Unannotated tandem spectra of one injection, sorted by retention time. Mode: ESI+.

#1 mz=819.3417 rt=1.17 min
>50%: 163.1073, 819.3426. 20-50%: 160.0421, 162.0759, 176.0703, 289.1396. 5-20%: 193.0974, 217.0642, 335.1057, 337.1387.

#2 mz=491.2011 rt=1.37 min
>50%: 160.0424. 20-50%: 491.2017. 5-20%: 114.0368, 144.0661, 162.0762, 176.0704, 217.0642, 289.1408, 482.1972. <5%: 335.1069.

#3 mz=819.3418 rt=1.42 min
>50%: 163.1074, 819.3436. 20-50%: 160.0423, 162.0758, 176.0704, 289.1393. 5-20%: 193.0970, 217.0640, 335.1067, 337.1393.

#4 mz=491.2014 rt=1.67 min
>50%: 160.0425. 20-50%: 162.0758, 176.0705. 5-20%: 114.0365, 144.0653, 217.0640, 271.1276, 289.1401, 491.2016. <5%: 85.0280.

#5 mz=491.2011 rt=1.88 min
>50%: 160.0425. 5-20%: 114.0370, 144.0652, 162.0759, 176.0704, 217.0637, 289.1401, 482.1939, 491.2002. <5%: 193.0980.

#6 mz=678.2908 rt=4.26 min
>50%: 147.0912. 20-50%: 678.2899. 5-20%: 359.1008. <5%: 456.7247.

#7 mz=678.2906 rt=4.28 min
>50%: 147.0912. 20-50%: 678.2898. 5-20%: 359.1007.

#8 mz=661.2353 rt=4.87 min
>50%: 309.1266. 20-50%: 174.0579. 5-20%: 128.0521, 160.0423, 177.1024, 353.1169.

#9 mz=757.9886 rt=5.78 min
>50%: 731.3358. 20-50%: 70.0641. 5-20%: 171.1128, 199.1064, 231.1128, 314.1346.

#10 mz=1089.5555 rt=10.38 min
>50%: 86.0958, 102.0551, 120.0799, 173.1282, 201.1226, 216.0979, 241.0816, 312.1204, 441.1600. 20-50%: 1087.8042.

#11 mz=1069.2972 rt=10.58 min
>50%: 86.0958, 120.0803, 173.1284, 201.1235, 216.0982, 241.0821, 259.0934, 312.1197, 441.1632. 20-50%: 288.1553.

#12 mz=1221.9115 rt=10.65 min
>50%: 312.1188, 441.1622. 20-50%: 102.0536, 201.1232, 216.0979, 259.0924, 288.1542, 329.1826, 528.1935, 755.3206.

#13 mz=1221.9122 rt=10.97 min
>50%: 241.0829, 312.1182, 441.1624. 20-50%: 102.0542.

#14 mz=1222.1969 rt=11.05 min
>50%: 441.1613.

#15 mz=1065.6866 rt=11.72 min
>50%: 104.1065, 184.0731, 496.3404, 1065.6864. 20-50%: 570.3560. 5-20%: 478.3290.

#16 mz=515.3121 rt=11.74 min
>50%: 104.1063. 20-50%: 459.2491, 515.3124. 5-20%: 146.9813. <5%: 184.0734.

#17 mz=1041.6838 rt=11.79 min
>50%: 104.1064, 184.0731, 496.3395, 1041.6851. 20-50%: 546.3550. <5%: 518.3226, 1039.6660.

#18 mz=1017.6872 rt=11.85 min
>50%: 184.0730. 20-50%: 1017.6891. 5-20%: 104.1062, 496.3399, 522.3560. <5%: 1014.6584.

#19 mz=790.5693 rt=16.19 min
>50%: 184.0728. 20-50%: 790.5707. <5%: 788.5500.

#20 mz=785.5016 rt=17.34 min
>50%: 184.0724, 785.4990. 20-50%: 315.1042. 5-20%: 86.0956, 146.9808, 493.3849. <5%: 333.1144.

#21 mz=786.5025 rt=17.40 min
>50%: 184.0728. 5-20%: 315.1054, 493.3874, 786.5057. <5%: 86.0957, 146.9816.

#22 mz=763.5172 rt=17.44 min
>50%: 184.0731. 20-50%: 293.1232. 5-20%: 86.0953, 129.0548, 147.0652, 209.1899, 471.4045. <5%: 111.0434.

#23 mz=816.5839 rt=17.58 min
>50%: 184.0730, 816.5860. 5-20%: 83.0846, 86.0955.

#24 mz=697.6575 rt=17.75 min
>50%: 184.0725. 20-50%: 360.3226. <5%: 86.0956.

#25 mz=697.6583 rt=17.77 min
>50%: 184.0725. 20-50%: 360.3223. <5%: 86.0957.

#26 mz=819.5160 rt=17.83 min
>50%: 184.0730, 429.2395. <5%: 86.0954, 817.5906.

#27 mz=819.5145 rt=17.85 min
>50%: 184.0732, 429.2402. <5%: 86.0960.

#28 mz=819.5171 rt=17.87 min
>50%: 184.0730, 429.2399. 5-20%: 86.0957. <5%: 124.9994.

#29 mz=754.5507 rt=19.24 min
>50%: 184.0729. 5-20%: 86.0958.

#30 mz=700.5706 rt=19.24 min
>50%: 184.0731. 20-50%: 264.2690. <5%: 86.0958, 682.5615.

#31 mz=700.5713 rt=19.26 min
>50%: 184.0726. 5-20%: 264.2682. <5%: 86.0957, 124.9992, 682.5598.

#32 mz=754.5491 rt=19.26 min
>50%: 184.0726. 5-20%: 86.0955.

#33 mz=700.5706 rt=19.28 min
>50%: 184.0727. 5-20%: 264.2684. <5%: 86.0956, 520.5078, 682.5591.

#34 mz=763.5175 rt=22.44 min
>50%: 101.0702, 184.0731. 5-20%: 761.5883. <5%: 124.9997.

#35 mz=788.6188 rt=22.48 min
>50%: 184.0727. 20-50%: 124.0861. 5-20%: 786.6001, 788.6151. <5%: 130.1584.

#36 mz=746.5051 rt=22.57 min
>50%: 184.0726. 20-50%: 746.5046. 5-20%: 120.9656. <5%: 86.0954.

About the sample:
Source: Mus musculus
MS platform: impact II
Preparation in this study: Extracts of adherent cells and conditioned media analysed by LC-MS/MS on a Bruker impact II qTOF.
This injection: material: cells; treatment: exposed to B. thailandensis; strain: LA-4; time: 24 h post exposure
Title: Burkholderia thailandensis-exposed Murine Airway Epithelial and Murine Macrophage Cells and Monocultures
